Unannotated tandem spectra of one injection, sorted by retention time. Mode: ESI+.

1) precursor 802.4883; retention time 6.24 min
peak_mz & RA \\
802.4958 & 100.0 \\
772.5171 & 0.8 \\
767.6250 & 0.7 \\
742.5809 & 1.1 \\
740.5899 & 0.9 \\
717.5967 & 10.2 \\
717.5628 & 3.0 \\
715.5205 & 0.7 \\
715.4579 & 45.0 \\
579.5231 & 1.0 \\
532.2328 & 21.9 \\
463.2306 & 1.1 \\
463.2091 & 1.6 \\
445.2396 & 1.1 \\
445.2091 & 11.6 \\
223.9776 & 1.5 \\
223.9644 & 1.9 \\
184.0777 & 4.1 \\

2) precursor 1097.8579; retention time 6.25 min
peak_mz & RA \\
1097.8580 & 74.3 \\
739.5666 & 100.0 \\
680.4910 & 14.3 \\
556.5109 & 2.7 \\

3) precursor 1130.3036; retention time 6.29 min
peak_mz & RA \\
1130.3181 & 100.0 \\
945.5360 & 10.7 \\
789.4928 & 3.3 \\
720.6409 & 2.1 \\
719.5817 & 18.7 \\
718.5890 & 43.4 \\
718.5377 & 3.1 \\
717.6010 & 13.0 \\
717.5749 & 10.1 \\
717.5450 & 2.1 \\
184.0698 & 9.7 \\

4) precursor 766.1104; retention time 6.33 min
peak_mz & RA \\
581.5393 & 13.8 \\
580.5350 & 100.0 \\
579.5320 & 16.2 \\

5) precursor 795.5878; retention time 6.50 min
peak_mz & RA \\
795.5764 & 23.3 \\
778.5572 & 19.9 \\
700.2680 & 2.4 \\
579.5322 & 100.0 \\

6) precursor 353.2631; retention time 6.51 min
peak_mz & RA \\
353.2629 & 100.0 \\
336.1248 & 1.8 \\
335.2649 & 2.4 \\
335.1771 & 2.4 \\
308.9191 & 2.3 \\
295.2051 & 2.2 \\
270.1011 & 2.2 \\
163.1481 & 1.3 \\
150.0361 & 0.8 \\
75.1028 & 8.7 \\
75.0570 & 0.9 \\
74.0981 & 29.2 \\
59.0604 & 1.5 \\

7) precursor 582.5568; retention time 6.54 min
peak_mz & RA \\
582.5554 & 100.0 \\
580.7353 & 3.4 \\
565.4393 & 7.6 \\
564.4620 & 2.6 \\
547.4229 & 1.9 \\
524.5094 & 2.1 \\
523.4028 & 10.5 \\
522.1637 & 1.4 \\
519.4723 & 1.2 \\
506.4992 & 5.1 \\
491.3734 & 7.0 \\
303.1448 & 1.9 \\
302.1475 & 3.8 \\
301.1484 & 2.2 \\
271.1125 & 2.1 \\
253.1087 & 1.9 \\
191.1070 & 3.0 \\
59.0629 & 9.4 \\

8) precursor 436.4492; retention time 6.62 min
peak_mz & RA \\
436.4486 & 100.0 \\
419.3698 & 1.3 \\
419.3141 & 11.6 \\
419.2932 & 1.3 \\
391.2749 & 10.0 \\
377.1296 & 4.2 \\
354.3739 & 27.6 \\
293.1810 & 1.1 \\
279.1548 & 1.0 \\
275.1615 & 2.6 \\
261.0572 & 2.0 \\
167.0302 & 1.6 \\
157.0955 & 3.1 \\
149.0211 & 13.2 \\
127.1488 & 0.7 \\
88.1135 & 1.4 \\
57.0776 & 2.1 \\

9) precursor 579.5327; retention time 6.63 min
peak_mz & RA \\
579.5308 & 68.8 \\
301.1406 & 100.0 \\
301.0800 & 1.1 \\
253.2544 & 1.9 \\

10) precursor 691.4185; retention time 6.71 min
peak_mz & RA \\
691.4199 & 29.0 \\
413.2660 & 100.0 \\
301.1405 & 27.7 \\

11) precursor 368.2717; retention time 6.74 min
peak_mz & RA \\
351.2911 & 1.3 \\
351.2403 & 10.4 \\
333.2793 & 4.0 \\
333.2117 & 2.6 \\
327.2112 & 2.9 \\
323.3164 & 8.9 \\
302.1541 & 1.8 \\
281.1016 & 3.7 \\
199.9665 & 8.3 \\
102.1341 & 1.6 \\
101.0596 & 2.5 \\
90.1193 & 8.0 \\
90.0896 & 2.8 \\
89.1161 & 48.1 \\
89.0742 & 1.8 \\
88.1128 & 100.0 \\
88.0761 & 2.0 \\
72.0459 & 1.6 \\

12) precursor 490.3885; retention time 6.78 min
peak_mz & RA \\
490.3898 & 100.0 \\
473.2773 & 18.6 \\
455.3221 & 14.1 \\
335.1146 & 2.7 \\
185.1238 & 1.0 \\
149.0219 & 6.0 \\
102.1272 & 3.0 \\
100.1135 & 48.0 \\
88.1142 & 4.1 \\
83.0852 & 2.2 \\
55.0574 & 3.6 \\

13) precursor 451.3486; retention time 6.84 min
peak_mz & RA \\
451.3471 & 100.0 \\
392.1002 & 1.4 \\
391.2762 & 0.7 \\
390.9873 & 1.1 \\
369.3910 & 1.6 \\
301.1413 & 1.3 \\
173.0817 & 4.9 \\
125.1086 & 0.8 \\
102.1282 & 0.6 \\
60.0861 & 1.0 \\
60.0672 & 4.9 \\
60.0586 & 1.3 \\
59.0627 & 25.9 \\

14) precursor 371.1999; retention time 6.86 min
peak_mz & RA \\
371.2031 & 87.8 \\
356.2448 & 6.3 \\
355.2093 & 12.5 \\
285.1756 & 8.4 \\
268.9853 & 5.9 \\
268.9731 & 26.3 \\
266.9855 & 10.8 \\
259.1849 & 8.0 \\
241.1819 & 30.0 \\
169.0845 & 4.3 \\
166.9577 & 6.4 \\
166.9513 & 10.7 \\
147.0666 & 10.1 \\
129.0579 & 45.5 \\
111.0455 & 25.6 \\
101.0622 & 6.7 \\
88.1138 & 14.5 \\
59.0630 & 100.0 \\

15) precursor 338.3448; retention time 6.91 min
peak_mz & RA \\
338.3410 & 100.0 \\
321.3159 & 8.7 \\
321.2491 & 2.3 \\
321.1998 & 3.1 \\
303.3026 & 6.4 \\
296.1634 & 1.4 \\
279.1634 & 2.3 \\
256.2674 & 4.5 \\
254.2484 & 2.1 \\
149.0246 & 3.5 \\
135.1179 & 2.4 \\
97.0998 & 1.5 \\
88.1146 & 2.1 \\
83.0865 & 2.0 \\
69.0721 & 1.6 \\
60.0835 & 15.9 \\
60.0656 & 14.5 \\
59.0632 & 85.5 \\

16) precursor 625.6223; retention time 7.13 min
peak_mz & RA \\
625.6212 & 100.0 \\
552.5325 & 26.2 \\
534.5869 & 1.6 \\
534.5635 & 3.1 \\
534.5215 & 63.4 \\
516.5189 & 4.8 \\
504.5211 & 2.6 \\
282.2780 & 4.9 \\
264.2649 & 16.7 \\
252.2657 & 0.7 \\
88.1130 & 1.0 \\
74.0988 & 16.4 \\

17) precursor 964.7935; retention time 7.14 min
peak_mz & RA \\
964.7927 & 61.6 \\
574.5165 & 100.0 \\
413.2655 & 18.5 \\

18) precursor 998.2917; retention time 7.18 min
peak_mz & RA \\
998.2874 & 100.0 \\
963.2451 & 9.1 \\
947.2177 & 0.6 \\
519.1351 & 1.7 \\
503.1057 & 5.4 \\
445.1194 & 9.4 \\
429.0886 & 9.7 \\
415.0368 & 1.0 \\
371.1004 & 15.3 \\
355.0691 & 12.0 \\
341.0172 & 3.6 \\
297.0853 & 0.8 \\
281.0507 & 3.6 \\
266.9989 & 1.0 \\
223.0645 & 0.9 \\
221.0838 & 0.7 \\

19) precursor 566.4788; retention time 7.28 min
peak_mz & RA \\
566.4747 & 68.8 \\
549.4561 & 46.0 \\
548.5399 & 13.9 \\
531.4762 & 2.7 \\
531.4540 & 4.0 \\
530.5118 & 3.6 \\
505.4795 & 6.2 \\
465.3944 & 100.0 \\
449.4047 & 4.2 \\
447.3760 & 3.4 \\
437.3832 & 2.5 \\
295.2211 & 2.0 \\
278.2905 & 6.4 \\
195.1013 & 32.6 \\
177.0883 & 3.7 \\
167.1081 & 2.6 \\
149.0903 & 4.7 \\
57.0722 & 4.0 \\

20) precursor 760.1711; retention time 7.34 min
peak_mz & RA \\
579.5384 & 100.0 \\
281.0494 & 11.9 \\
184.0674 & 4.8 \\

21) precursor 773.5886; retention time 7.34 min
peak_mz & RA \\
773.5930 & 20.3 \\
763.5964 & 1.6 \\
762.5966 & 100.0 \\
725.5119 & 12.1 \\
601.5156 & 6.2 \\
579.5322 & 2.4 \\
492.3355 & 1.3 \\
184.0729 & 12.4 \\
146.9848 & 1.4 \\

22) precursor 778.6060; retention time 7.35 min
peak_mz & RA \\
778.6083 & 100.0 \\
760.5031 & 0.7 \\
743.6220 & 4.9 \\
720.5515 & 31.2 \\
593.5473 & 1.0 \\
579.5353 & 47.4 \\
473.3350 & 0.7 \\
283.2681 & 0.6 \\
221.0500 & 1.4 \\
59.0622 & 1.2 \\

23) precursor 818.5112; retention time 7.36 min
peak_mz & RA \\
776.5114 & 1.7 \\
759.5032 & 1.3 \\
758.4973 & 100.0 \\
715.4548 & 13.2 \\
579.5400 & 1.2 \\
488.2506 & 1.9 \\
445.2066 & 4.4 \\
432.2145 & 1.3 \\

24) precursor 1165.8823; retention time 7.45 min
peak_mz & RA \\
1165.8733 & 100.0 \\
1145.4762 & 3.9 \\
1135.9399 & 2.9 \\
800.5547 & 5.6 \\
785.5925 & 55.3 \\
784.6206 & 12.1 \\
784.5780 & 86.7 \\
725.5064 & 11.5 \\
725.4818 & 4.6 \\
601.5125 & 8.2 \\

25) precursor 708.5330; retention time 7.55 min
peak_mz & RA \\
663.4520 & 100.0 \\
607.3874 & 44.8 \\
551.3251 & 29.3 \\
495.2630 & 21.6 \\
439.2015 & 4.1 \\

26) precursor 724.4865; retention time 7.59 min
peak_mz & RA \\
665.4644 & 1.8 \\
664.4573 & 100.0 \\
663.4484 & 9.8 \\
608.3940 & 21.9 \\
607.3909 & 4.4 \\
552.3292 & 12.8 \\
551.3279 & 4.1 \\
496.2672 & 7.3 \\
495.2657 & 4.2 \\

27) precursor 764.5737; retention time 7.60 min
peak_mz & RA \\
764.5763 & 100.0 \\
663.4550 & 11.5 \\
607.3948 & 2.5 \\
579.5336 & 18.0 \\
551.3262 & 1.5 \\
495.2631 & 1.0 \\
186.0796 & 0.5 \\
185.0761 & 1.1 \\
184.0731 & 4.1 \\
102.1289 & 16.4 \\
101.1098 & 0.5 \\

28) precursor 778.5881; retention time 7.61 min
peak_mz & RA \\
778.5790 & 100.0 \\
776.1290 & 1.4 \\
761.6448 & 2.4 \\
743.6234 & 12.3 \\
665.4556 & 6.8 \\
663.4650 & 1.9 \\
579.5367 & 4.8 \\
553.3386 & 1.8 \\
489.3243 & 0.8 \\
473.3113 & 1.4 \\
461.3009 & 1.6 \\
304.2585 & 1.1 \\
221.0456 & 1.8 \\
185.0723 & 2.9 \\
184.0791 & 2.9 \\
116.1442 & 11.7 \\
116.1125 & 0.8 \\
115.0882 & 0.9 \\

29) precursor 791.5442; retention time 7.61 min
peak_mz & RA \\
791.5483 & 100.0 \\
685.4427 & 13.0 \\
129.1028 & 33.4 \\
87.0561 & 8.7 \\

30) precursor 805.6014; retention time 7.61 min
peak_mz & RA \\
745.5345 & 3.4 \\
745.4946 & 3.4 \\
745.4594 & 14.0 \\
745.4159 & 3.8 \\
743.4558 & 2.5 \\
415.2701 & 6.2 \\
414.2737 & 6.2 \\
414.2561 & 2.2 \\
413.2736 & 3.1 \\
143.1543 & 100.0 \\
143.1171 & 28.3 \\
142.1479 & 1.1 \\
142.1364 & 3.0 \\

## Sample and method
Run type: standard
Method: positive mode
Material: lipid standards
Data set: Metabolomics Workbench ST000753 - GNPS - Comparison of the metabolome and lipidome of wild type and mdx/mTR mice
MassIVE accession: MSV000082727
